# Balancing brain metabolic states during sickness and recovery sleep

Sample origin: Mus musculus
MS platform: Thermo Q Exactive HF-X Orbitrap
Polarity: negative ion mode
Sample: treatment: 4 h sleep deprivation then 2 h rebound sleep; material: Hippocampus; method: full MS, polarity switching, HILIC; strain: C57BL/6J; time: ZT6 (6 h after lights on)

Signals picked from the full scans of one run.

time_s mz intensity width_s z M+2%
551 184.938 5.0e5 6 - -
551 292.062 4.5e5 9 - -
553 264.040 3.1e6 8 - -
553 222.923 2.3e6 9 - -
553 346.022 6.9e5 7 - -
554 178.054 3.4e6 4 - -
554 122.985 1.8e6 8 - -
554 95.962 1.4e6 9 - -
554 204.912 9.4e5 10 - -
554 428.004 6.5e5 7 - -
554 286.894 6.4e5 7 - -
555 244.938 6.3e5 7 - -
555 168.043 3.8e5 8 - -
555 89.043 3.6e5 4 - -
555 82.979 3.3e5 8 - -
556 174.024 3.5e6 10 - -
556 185.154 6.9e5 376 - -
556 282.889 4.1e5 6 - -
556 278.004 3.1e5 4 - -
557 256.022 3.9e6 7 1 -
557 439.088 1.1e6 7 - -
557 397.114 7.7e5 9 - -
557 357.106 6.7e5 10 - -
557 315.989 3.9e5 7 - -
557 479.095 3.8e5 10 - -
558 174.047 4.1e6 4 - -
558 174.032 1.9e6 7 - -
558 160.061 1.6e6 9 - -
558 296.030 1.3e6 7 - -
558 532.154 7.4e5 10 - -
558 140.011 6.1e5 11 - -
558 80.976 5.8e5 6 - -
559 84.045 6.9e5 9 - -
559 233.154 5.7e5 132 - -
559 343.090 5.1e5 8 - -
559 71.013 5.0e5 8 - -
559 75.045 3.7e5 57 - -
559 92.025 3.2e5 10 - -
560 349.088 4.6e6 10 1 -
560 86.516 1.9e6 9 - -
560 173.373 1.5e6 6 2 -
560 174.711 1.5e6 6 - -
560 89.043 8.8e5 4 - -
560 96.993 5.4e5 9 - -
560 196.022 5.2e5 12 - -
560 133.060 5.0e5 8 - -
560 171.102 4.2e5 30 - -
560 238.927 3.6e5 11 - -
560 92.047 3.1e5 11 - -
561 389.096 2.1e6 8 - -
561 132.017 1.0e6 9 - -
561 429.103 1.0e6 7 - -
561 71.014 6.2e5 6 - -
561 572.161 5.5e5 8 - -
561 152.995 3.8e5 26 - -
563 137.040 3.5e6 9 - -
563 74.025 2.5e6 9 - -
563 174.056 1.4e6 9 - -
563 174.048 1.3e6 14 - -
563 273.966 6.8e5 13 - -
563 177.050 5.9e5 9 - -
563 92.021 5.6e5 55 - -
563 130.063 4.9e5 13 - -
563 133.027 4.7e5 10 - -
563 451.085 4.4e5 4 - -
563 362.997 3.1e5 7 - -
564 138.019 4.1e6 16 - -
564 273.037 1.8e6 8 - -
564 371.070 1.5e6 11 - -
564 411.078 9.6e5 9 - -
564 108.042 8.5e5 8 - -
564 113.060 3.2e5 4 - -
565 205.960 5.7e5 12 - -
565 320.987 5.6e5 8 - -
565 307.114 4.3e5 7 - -
565 166.029 4.0e5 7 - -
566 93.034 4.7e6 49 - -
566 156.946 1.8e6 41 - -
566 117.019 8.8e5 7 - -
566 386.061 6.2e5 6 - -
566 329.060 4.7e5 4 - -
566 207.102 3.4e5 85 - -
567 368.035 5.6e5 6 - -
567 382.099 4.7e5 7 - -
568 304.043 1.2e6 7 - -
568 382.093 3.4e5 8 - -
568 121.040 3.2e5 56 - -
569 212.962 8.4e5 10 - -
569 365.001 6.2e5 8 - -
569 351.005 5.7e5 8 - -
569 103.003 4.3e5 12 - -
569 478.089 3.4e5 7 - -
570 248.983 1.9e6 10 - -
570 300.048 1.5e6 11 1 -
570 402.986 1.0e6 7 - -
570 366.965 6.7e5 7 - -
570 252.988 6.5e5 10 - -
570 346.969 4.3e5 8 - -
570 326.960 4.0e5 9 - -
570 312.954 3.4e5 9 - -
572 115.040 1.0e6 88 - -
572 270.931 9.2e5 8 1 -
572 659.113 4.8e5 7 - -
572 192.988 4.0e5 8 - -
573 495.041 4.6e6 7 1 4
573 112.051 2.5e6 7 - -
573 180.899 5.6e5 15 - -
573 280.022 3.1e5 8 - -
574 428.025 2.9e6 8 1 -
574 274.104 1.7e6 9 1 -
574 147.029 1.6e6 10 - -
574 174.088 8.8e5 8 - -
574 211.001 6.7e5 10 - -
574 131.082 5.4e5 8 - -
574 401.024 4.8e5 7 - -
574 555.008 3.6e5 8 - -
574 80.758 3.2e5 8 - -
575 121.029 4.4e6 4 - -
575 135.030 3.3e6 10 - -
575 487.099 2.4e6 8 1 -
575 168.990 1.6e6 3 - -
575 647.064 1.2e6 8 1 -
575 154.062 9.5e5 16 - -
575 405.010 7.7e5 9 - -
575 401.005 7.1e5 9 - -
575 76.970 5.6e5 4 - -
575 553.047 5.3e5 7 1 -
575 498.992 4.5e5 9 - -
576 132.030 4.0e6 3 - -
576 146.046 2.1e6 17 - -
576 341.004 6.9e5 8 - -
576 172.957 3.3e5 18 - -
577 73.029 4.2e6 11 1 -
577 112.051 2.5e6 8 - -
577 334.125 9.9e5 8 1 -
577 103.999 3.5e5 45 - -
578 132.030 3.2e6 9 - -
578 129.019 2.4e6 4 - -
578 493.026 1.8e6 6 1 -
578 99.008 1.1e6 10 - -
578 344.038 6.3e5 8 - -
578 191.019 4.0e5 35 - -
578 399.009 3.6e5 6 - -
579 101.060 4.4e6 30 - -
579 138.019 3.9e6 11 - -
579 278.528 8.7e5 7 2 -
579 163.073 8.0e5 33 - -
579 429.057 5.8e5 8 - -
579 174.947 4.1e5 9 - -
579 324.945 3.4e5 9 - -
581 157.123 4.7e6 17 - -
581 219.175 3.6e6 8 - -
581 338.988 2.8e6 7 1 -
581 246.967 1.5e6 9 - -
581 258.038 1.0e6 9 1 -
581 210.028 9.5e5 6 - -
581 268.915 6.6e5 9 1 -
581 398.955 6.0e5 7 - -
581 409.112 3.9e5 7 - -
582 174.956 4.8e6 18 - -
582 103.040 9.9e5 6 - -
582 171.041 3.6e5 9 - -
582 261.096 3.1e5 8 - -
583 80.974 1.7e6 17 - -
583 317.027 1.4e6 8 1 -
584 78.959 4.6e6 12 - -
584 148.033 3.8e6 8 1 -
584 143.107 3.4e6 15 - -
584 302.533 2.5e6 9 2 -
584 85.029 1.1e6 11 - -
584 275.124 9.9e5 9 1 -
584 149.034 6.6e5 9 - -
584 328.980 5.0e5 9 - -
584 251.003 4.5e5 9 - -
584 147.033 3.5e5 10 1 28
584 303.052 3.4e5 7 - -
584 628.056 3.0e5 8 - -
585 157.123 4.7e6 13 - -
585 134.047 2.2e6 57 - -
585 247.030 1.4e6 9 - -
585 259.022 9.1e5 11 1 -
585 67.343 6.3e5 9 - -
585 253.049 5.3e5 12 - -
585 147.015 4.5e5 6 - -
585 67.344 3.6e5 11 - -
585 421.064 3.3e5 6 - -
585 166.051 3.3e5 101 - -
586 116.928 9.1e5 27 - -
586 273.038 8.8e5 9 - -
586 192.017 3.1e5 9 - -
587 78.959 4.3e6 6 - -
587 207.014 1.1e6 19 - -
587 140.011 8.0e5 3 - -
587 637.057 4.9e5 6 - -
587 172.025 4.3e5 10 - -
587 280.103 4.1e5 9 - -
587 234.923 4.1e5 24 - -
588 138.019 3.7e6 13 - -
588 219.175 3.4e6 11 - -
588 239.034 1.7e6 8 1 5
588 613.139 1.6e6 9 1 -
588 243.027 8.5e5 9 - -
588 230.114 5.3e5 8 - -
589 121.029 4.4e6 15 - -
589 112.051 2.4e6 4 - -
589 503.999 1.3e6 7 1 -
589 173.016 1.2e6 4 - -
589 166.993 1.2e6 12 - -
589 212.507 1.0e6 6 2 -
589 853.051 6.2e5 7 1 -
589 448.003 6.0e5 7 - -
589 290.967 5.8e5 8 - -
589 601.985 4.3e5 7 - -
589 240.018 3.2e5 8 - -
591 134.047 3.5e6 10 1 -
591 346.055 2.6e6 8 1 -
591 194.905 7.4e5 24 - -
591 774.069 5.8e5 6 1 -
591 106.506 5.3e5 9 - -
591 106.508 4.0e5 8 - -
591 170.997 3.6e5 27 - -
591 106.041 3.3e5 4 - -
592 207.014 1.1e6 9 - -
592 589.022 3.1e5 6 - -
593 129.092 2.5e6 31 - -
593 145.014 2.3e6 7 - -
593 488.058 6.3e5 6 - -
593 217.989 5.2e5 6 - -
594 229.011 4.4e6 9 1 -
594 281.030 4.2e6 4 1 -
594 112.051 2.2e6 4 1 -
594 297.955 5.3e5 4 - -
594 303.012 4.9e5 4 - -
594 351.099 3.7e5 6 - -
595 445.016 1.2e6 6 - -
595 259.970 4.5e5 6 - -
596 196.894 3.3e6 12 - -
596 326.988 8.9e5 13 - -
596 219.978 7.5e5 8 - -
596 574.961 4.3e5 4 - -
596 715.980 3.2e5 4 - -
596 96.960 3.0e5 6 - -
597 112.051 2.5e6 13 1 -
597 335.965 9.2e5 8 - -
597 457.887 6.3e5 11 - -
597 672.938 4.2e5 6 - -
597 197.894 4.1e5 6 - -
598 158.925 3.2e6 3 - -
598 433.941 7.8e5 7 - -
600 219.175 3.4e6 15 - -
600 161.045 2.9e6 4 - -
600 73.029 2.6e6 8 - -
600 194.938 5.5e5 8 - -
600 727.873 3.8e5 8 - -
601 87.009 1.8e6 4 - -
601 531.918 9.2e5 9 - -
601 629.896 6.6e5 8 - -
601 179.050 5.3e5 8 - -
601 97.248 4.3e5 8 - -
601 96.692 4.2e5 8 - -
602 96.961 3.1e6 6 - -
602 133.014 2.8e6 3 - -
602 96.977 2.4e6 11 - -
602 96.967 2.2e6 7 - -
602 96.964 7.3e5 7 - -
602 179.074 4.7e5 7 - -
602 96.965 4.1e5 11 - -
602 73.232 3.7e5 11 - -
603 96.971 2.2e6 9 - -
603 488.876 1.5e6 10 - -
603 96.967 1.3e6 7 - -
603 333.059 1.2e6 10 1 -
603 586.853 7.5e5 8 - -
603 96.972 7.0e5 7 - -
603 96.952 6.3e5 10 - -
603 96.965 6.1e5 9 - -
603 113.024 5.0e5 72 - -
603 96.974 4.0e5 11 - -
603 169.087 3.4e5 85 - -
603 225.061 3.2e5 10 - -
603 73.232 3.0e5 10 - -
604 322.044 4.0e6 9 1 -
604 125.024 1.8e6 9 1 -
604 420.021 7.9e5 9 - -
604 99.008 7.4e5 8 - -
604 298.858 5.5e5 12 - -
604 176.932 4.3e5 7 - -
604 194.953 3.5e5 11 - -
605 156.946 4.7e6 21 - -
605 84.009 1.8e6 43 - -
605 398.885 1.7e6 9 - -
605 316.868 1.5e6 11 - -
605 610.799 1.4e6 11 - -
605 194.925 9.0e5 8 - -
605 141.019 8.6e5 9 - -
605 194.969 6.5e5 8 - -
605 202.932 5.2e5 10 - -
605 397.889 5.0e5 10 - -
605 496.862 4.1e5 9 - -
605 412.869 3.6e5 8 - -
605 143.035 3.1e5 13 - -
606 285.018 5.2e5 8 - -
606 78.954 3.5e5 9 - -
606 198.917 3.1e5 20 - -
607 138.019 3.8e6 7 - -
607 133.027 1.1e6 3 - -
607 135.045 3.4e5 33 - -
609 157.123 4.7e6 50 - -
609 93.034 4.6e6 17 - -
609 101.060 4.3e6 8 - -
609 334.879 2.3e6 11 1 -
609 272.933 1.7e6 17 - -
609 216.928 1.5e6 24 - -
609 314.905 1.0e6 22 - -
609 133.000 8.7e5 4 - -
609 412.881 7.7e5 13 - -
609 370.910 7.0e5 16 - -
609 133.007 5.3e5 10 - -
609 266.967 3.7e5 9 - -
609 416.842 3.6e5 15 - -
609 321.063 3.2e5 8 - -
610 356.999 3.1e6 8 1 -
610 196.894 2.4e6 11 - -
610 71.014 9.2e5 7 - -
610 394.855 6.6e5 29 - -
610 478.921 4.5e5 7 - -
610 454.975 4.3e5 7 - -
610 231.098 3.7e5 6 - -
610 436.827 3.5e5 13 - -
610 554.778 3.0e5 8 - -
611 238.976 1.7e6 8 1 -
611 308.057 7.0e5 35 - -
611 132.568 4.7e5 10 - -
611 237.980 4.7e5 8 - -
611 133.462 4.2e5 10 - -
612 87.045 3.3e6 19 - -
612 129.092 2.5e6 10 - -
612 230.991 2.4e6 9 1 -
612 73.029 2.4e6 16 - -
612 274.025 1.4e6 7 - -
612 72.993 6.7e5 8 - -
612 290.981 4.5e5 7 - -
612 434.985 3.7e5 8 - -
612 279.566 3.3e5 11 - -
613 143.107 3.6e6 9 - -
613 219.175 3.5e6 21 - -
613 560.139 1.2e6 9 1 -
613 231.134 7.6e5 8 - -
613 308.991 4.1e5 7 - -
613 261.038 3.6e5 8 - -
615 133.003 1.5e6 3 - -
616 221.060 1.6e6 11 - -
616 93.001 9.8e5 52 - -
616 266.088 4.4e5 9 - -
616 133.025 4.2e5 7 - -
616 319.036 3.6e5 9 - -
618 135.018 1.3e6 6 - -
619 112.051 2.6e6 7 - -
619 189.051 5.5e5 9 - -
621 289.032 3.1e6 8 1 -
621 254.913 2.2e6 35 - -
621 207.014 1.3e6 6 1 -
621 174.947 1.2e6 10 - -
621 168.990 9.6e5 8 - -
621 236.902 8.1e5 30 - -
621 387.009 4.8e5 9 - -
622 196.894 3.1e6 8 - -
622 535.036 4.9e5 9 - -
623 319.043 2.4e6 8 1 -
623 205.035 1.0e6 10 1 -
623 417.020 4.3e5 7 - -
624 73.029 2.4e6 16 - -
625 121.029 4.3e6 7 - -
625 314.880 4.3e5 23 - -
625 152.986 3.0e5 12 - -
627 138.019 3.7e6 10 - -
627 143.107 3.5e6 8 - -
627 87.045 3.4e6 32 - -
627 196.894 2.9e6 20 - -
627 174.947 1.4e6 5 - -
627 282.020 1.1e6 8 - -
627 314.889 9.0e5 27 - -
627 80.974 7.9e5 16 - -
627 685.006 3.0e5 7 - -
628 294.915 3.1e5 33 - -
629 241.011 7.9e5 8 - -
629 289.115 5.5e5 7 1 -
630 180.521 7.3e5 3 - -
631 166.993 1.2e6 43 - -
632 138.019 3.9e6 44 - -
632 174.040 3.2e6 14 - -
632 429.087 2.4e6 10 1 10
632 426.021 7.0e5 9 1 -
632 527.957 5.3e5 9 1 11
632 263.475 4.0e5 10 2 -
632 425.080 3.8e5 10 1 -
633 180.521 1.6e6 7 2 -
633 80.974 7.0e5 17 - -
635 151.040 2.4e6 8 - -
635 460.027 1.0e6 10 1 -
